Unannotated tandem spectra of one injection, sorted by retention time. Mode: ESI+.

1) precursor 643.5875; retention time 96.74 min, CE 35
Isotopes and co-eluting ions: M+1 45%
m/z: 509.5370; i: 12
m/z: 532.5123; i: 19
m/z: 596.9326; i: 31
m/z: 612.0845; i: 93
m/z: 625.3435; i: 100
m/z: 626.6402; i: 15

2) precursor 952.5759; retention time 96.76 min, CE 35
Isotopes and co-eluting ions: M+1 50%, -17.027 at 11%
m/z: 329.3254; i: 12
m/z: 419.2449; i: 4
m/z: 477.3111; i: 10
m/z: 520.9105; i: 8
m/z: 567.3245; i: 4
m/z: 697.2016; i: 5
m/z: 727.2643; i: 7
m/z: 831.3890; i: 39
m/z: 847.3852; i: 4
m/z: 935.3839; i: 100

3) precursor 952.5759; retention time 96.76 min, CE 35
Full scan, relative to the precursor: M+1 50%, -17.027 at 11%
m/z: 329.2641; i: 8
m/z: 353.3352; i: 6
m/z: 477.2309; i: 12
m/z: 785.7303; i: 5
m/z: 787.4029; i: 7
m/z: 831.3996; i: 21
m/z: 832.3909; i: 47
m/z: 892.5868; i: 6
m/z: 935.3274; i: 67
m/z: 936.4372; i: 100

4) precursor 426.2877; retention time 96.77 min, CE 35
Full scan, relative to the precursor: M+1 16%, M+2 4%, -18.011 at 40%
m/z: 215.1994; i: 16
m/z: 314.2994; i: 15
m/z: 332.2964; i: 18
m/z: 339.3172; i: 78
m/z: 365.4317; i: 27
m/z: 370.7557; i: 30
m/z: 384.2605; i: 37
m/z: 390.9918; i: 99
m/z: 402.9347; i: 22
m/z: 407.8764; i: 100

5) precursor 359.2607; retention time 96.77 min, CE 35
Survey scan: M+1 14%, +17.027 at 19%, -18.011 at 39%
m/z: 247.2208; i: 5
m/z: 251.2630; i: 33
m/z: 265.2209; i: 21
m/z: 315.2593; i: 3
m/z: 341.2980; i: 100

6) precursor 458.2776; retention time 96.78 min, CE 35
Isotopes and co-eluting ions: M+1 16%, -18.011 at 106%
m/z: 203.1409; i: 13
m/z: 207.0087; i: 25
m/z: 361.3576; i: 17
m/z: 415.0940; i: 23
m/z: 416.6544; i: 15
m/z: 419.3918; i: 16
m/z: 427.6994; i: 25
m/z: 437.0665; i: 29
m/z: 440.3058; i: 75
m/z: 441.2573; i: 100

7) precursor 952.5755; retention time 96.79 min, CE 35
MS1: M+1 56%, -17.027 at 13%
m/z: 329.3604; i: 8
m/z: 371.3973; i: 4
m/z: 373.3134; i: 4
m/z: 401.1813; i: 6
m/z: 478.2652; i: 5
m/z: 768.5420; i: 4
m/z: 831.3479; i: 12
m/z: 832.4664; i: 24
m/z: 935.2514; i: 17
m/z: 936.4317; i: 100

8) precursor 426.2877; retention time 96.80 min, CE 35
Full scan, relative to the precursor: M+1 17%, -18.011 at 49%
m/z: 161.0045; i: 15
m/z: 245.2100; i: 16
m/z: 314.3929; i: 14
m/z: 334.3103; i: 14
m/z: 339.4062; i: 11
m/z: 357.1813; i: 25
m/z: 359.0511; i: 18
m/z: 382.2351; i: 14
m/z: 396.1649; i: 15
m/z: 408.0730; i: 100

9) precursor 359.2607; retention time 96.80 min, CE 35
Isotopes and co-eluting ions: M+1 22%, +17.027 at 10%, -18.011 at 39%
m/z: 135.1324; i: 2
m/z: 149.0217; i: 2
m/z: 233.2689; i: 3
m/z: 251.2422; i: 40
m/z: 265.3117; i: 20
m/z: 315.2329; i: 3
m/z: 323.3718; i: 2
m/z: 341.3172; i: 100

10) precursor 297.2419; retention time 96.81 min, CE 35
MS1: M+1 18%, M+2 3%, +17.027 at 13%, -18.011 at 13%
m/z: 139.0876; i: 12
m/z: 155.0621; i: 3
m/z: 169.1320; i: 4
m/z: 239.1942; i: 11
m/z: 252.9340; i: 3
m/z: 261.2202; i: 5
m/z: 279.3062; i: 100

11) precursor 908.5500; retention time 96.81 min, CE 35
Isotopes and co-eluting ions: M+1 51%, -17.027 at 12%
m/z: 312.3488; i: 7
m/z: 330.3998; i: 7
m/z: 353.1447; i: 8
m/z: 477.4367; i: 13
m/z: 478.4638; i: 16
m/z: 612.3631; i: 7
m/z: 788.2750; i: 45
m/z: 789.3553; i: 33
m/z: 892.3519; i: 100
m/z: 893.2720; i: 77

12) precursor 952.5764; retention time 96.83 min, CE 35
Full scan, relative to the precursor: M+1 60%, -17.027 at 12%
m/z: 352.9745; i: 6
m/z: 416.4512; i: 5
m/z: 419.3356; i: 5
m/z: 684.4614; i: 6
m/z: 708.8621; i: 4
m/z: 831.6380; i: 13
m/z: 832.4608; i: 18
m/z: 892.3392; i: 4
m/z: 935.6740; i: 25
m/z: 936.4212; i: 100

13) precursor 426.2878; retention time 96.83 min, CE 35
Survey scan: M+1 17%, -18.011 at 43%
m/z: 281.1472; i: 31
m/z: 283.1075; i: 18
m/z: 332.2767; i: 18
m/z: 339.1945; i: 16
m/z: 355.4368; i: 17
m/z: 366.4055; i: 20
m/z: 380.2021; i: 14
m/z: 390.9354; i: 22
m/z: 397.9391; i: 23
m/z: 408.1408; i: 100

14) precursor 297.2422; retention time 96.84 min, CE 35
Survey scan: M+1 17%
m/z: 139.1659; i: 5
m/z: 196.9339; i: 12
m/z: 211.0249; i: 4
m/z: 221.2006; i: 4
m/z: 239.1319; i: 17
m/z: 251.1293; i: 3
m/z: 253.3177; i: 3
m/z: 255.0848; i: 3
m/z: 261.0884; i: 3
m/z: 279.2094; i: 100

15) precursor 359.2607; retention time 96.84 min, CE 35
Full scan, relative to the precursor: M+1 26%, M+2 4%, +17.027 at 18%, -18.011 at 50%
m/z: 233.1304; i: 3
m/z: 247.2366; i: 5
m/z: 251.2864; i: 26
m/z: 265.2658; i: 11
m/z: 315.3247; i: 2
m/z: 341.3650; i: 100

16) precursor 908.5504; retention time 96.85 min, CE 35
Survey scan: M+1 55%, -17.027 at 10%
m/z: 329.2855; i: 22
m/z: 443.4022; i: 13
m/z: 549.5445; i: 15
m/z: 592.5574; i: 28
m/z: 672.2331; i: 27
m/z: 700.3964; i: 47
m/z: 788.5802; i: 14
m/z: 789.3093; i: 14
m/z: 892.3295; i: 71
m/z: 893.2034; i: 100

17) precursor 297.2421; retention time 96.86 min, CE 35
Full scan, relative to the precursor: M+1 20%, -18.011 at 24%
m/z: 124.8820; i: 4
m/z: 139.0245; i: 5
m/z: 185.1378; i: 2
m/z: 193.1433; i: 3
m/z: 197.1427; i: 15
m/z: 210.9901; i: 8
m/z: 237.1901; i: 2
m/z: 239.1353; i: 20
m/z: 279.1852; i: 100

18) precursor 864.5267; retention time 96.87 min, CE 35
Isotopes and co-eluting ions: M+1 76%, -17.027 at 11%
m/z: 314.7659; i: 5
m/z: 329.2659; i: 8
m/z: 419.4542; i: 5
m/z: 477.5461; i: 13
m/z: 576.5559; i: 7
m/z: 655.0616; i: 7
m/z: 741.1429; i: 5
m/z: 743.3936; i: 50
m/z: 803.4976; i: 6
m/z: 847.3794; i: 100

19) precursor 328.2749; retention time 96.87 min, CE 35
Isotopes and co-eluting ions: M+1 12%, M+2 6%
m/z: 130.0357; i: 2
m/z: 212.7520; i: 3
m/z: 214.0196; i: 3
m/z: 228.1848; i: 7
m/z: 279.1586; i: 4
m/z: 282.2183; i: 2
m/z: 297.2612; i: 5
m/z: 310.2344; i: 100

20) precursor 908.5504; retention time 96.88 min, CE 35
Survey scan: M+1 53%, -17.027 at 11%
m/z: 330.0857; i: 10
m/z: 477.4453; i: 10
m/z: 479.2847; i: 19
m/z: 684.3823; i: 21
m/z: 745.3123; i: 14
m/z: 788.4841; i: 65
m/z: 789.4537; i: 15
m/z: 849.5876; i: 7
m/z: 892.2316; i: 91
m/z: 893.4070; i: 100

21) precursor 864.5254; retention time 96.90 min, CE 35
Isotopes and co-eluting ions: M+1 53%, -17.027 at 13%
m/z: 329.2755; i: 4
m/z: 397.0967; i: 4
m/z: 477.2972; i: 6
m/z: 549.0609; i: 3
m/z: 639.4122; i: 7
m/z: 655.3901; i: 4
m/z: 743.1462; i: 38
m/z: 758.8488; i: 5
m/z: 828.0718; i: 3
m/z: 847.2974; i: 100

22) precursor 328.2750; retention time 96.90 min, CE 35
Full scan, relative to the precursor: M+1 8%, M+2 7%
m/z: 128.9633; i: 3
m/z: 199.9527; i: 3
m/z: 214.1939; i: 6
m/z: 226.9403; i: 4
m/z: 228.2077; i: 3
m/z: 250.0546; i: 4
m/z: 279.3077; i: 5
m/z: 297.1194; i: 11
m/z: 310.2270; i: 100
m/z: 311.2342; i: 3

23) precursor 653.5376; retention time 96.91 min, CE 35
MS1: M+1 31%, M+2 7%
m/z: 168.1362; i: 3
m/z: 383.3851; i: 3
m/z: 387.1862; i: 3
m/z: 403.3795; i: 4
m/z: 425.1592; i: 3
m/z: 444.9875; i: 3
m/z: 599.6177; i: 3
m/z: 635.5327; i: 100
m/z: 637.1057; i: 7

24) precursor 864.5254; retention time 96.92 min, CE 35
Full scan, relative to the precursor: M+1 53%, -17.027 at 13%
m/z: 329.3166; i: 9
m/z: 373.3524; i: 8
m/z: 417.3766; i: 9
m/z: 477.4165; i: 7
m/z: 610.3124; i: 11
m/z: 639.4376; i: 6
m/z: 743.6400; i: 22
m/z: 744.6058; i: 23
m/z: 847.3329; i: 100
m/z: 848.3798; i: 47

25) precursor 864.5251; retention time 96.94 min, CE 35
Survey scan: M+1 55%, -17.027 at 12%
m/z: 353.0314; i: 4
m/z: 477.1597; i: 7
m/z: 522.9165; i: 4
m/z: 639.2213; i: 4
m/z: 699.3251; i: 7
m/z: 741.2485; i: 4
m/z: 743.2250; i: 43
m/z: 743.8638; i: 4
m/z: 803.2759; i: 3
m/z: 847.3139; i: 100

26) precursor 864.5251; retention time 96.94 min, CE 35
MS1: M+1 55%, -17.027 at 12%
m/z: 329.2642; i: 9
m/z: 374.3488; i: 8
m/z: 477.3978; i: 7
m/z: 478.4932; i: 6
m/z: 640.3710; i: 7
m/z: 743.3283; i: 40
m/z: 744.2368; i: 47
m/z: 829.0813; i: 6
m/z: 847.2621; i: 100
m/z: 848.2941; i: 95

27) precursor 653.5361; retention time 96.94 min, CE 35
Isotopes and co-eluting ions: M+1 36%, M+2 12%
m/z: 361.2903; i: 4
m/z: 383.1186; i: 3
m/z: 403.0654; i: 4
m/z: 425.4370; i: 5
m/z: 457.3861; i: 9
m/z: 471.4377; i: 3
m/z: 597.5654; i: 5
m/z: 599.9096; i: 3
m/z: 635.6628; i: 100
m/z: 636.8641; i: 6

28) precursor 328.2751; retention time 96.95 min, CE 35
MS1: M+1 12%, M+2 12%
m/z: 111.0659; i: 8
m/z: 136.9268; i: 4
m/z: 213.2527; i: 4
m/z: 228.1787; i: 3
m/z: 250.2394; i: 7
m/z: 268.0594; i: 4
m/z: 282.1761; i: 9
m/z: 297.1596; i: 3
m/z: 310.2755; i: 100
m/z: 311.1435; i: 4

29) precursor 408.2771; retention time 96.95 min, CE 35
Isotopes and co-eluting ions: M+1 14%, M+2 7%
m/z: 242.2171; i: 100
m/z: 358.4375; i: 25
m/z: 372.7224; i: 49
m/z: 390.1905; i: 20

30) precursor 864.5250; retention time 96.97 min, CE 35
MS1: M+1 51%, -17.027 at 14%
m/z: 419.4520; i: 6
m/z: 505.4999; i: 6
m/z: 507.8619; i: 9
m/z: 568.3837; i: 6
m/z: 611.2658; i: 10
m/z: 640.1541; i: 7
m/z: 743.2079; i: 100
m/z: 744.3868; i: 61
m/z: 847.2842; i: 79
m/z: 848.3107; i: 55

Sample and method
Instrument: LTQ-FT (Thermo Fisher Scientific)
Sample: blank or medium control
Dataset: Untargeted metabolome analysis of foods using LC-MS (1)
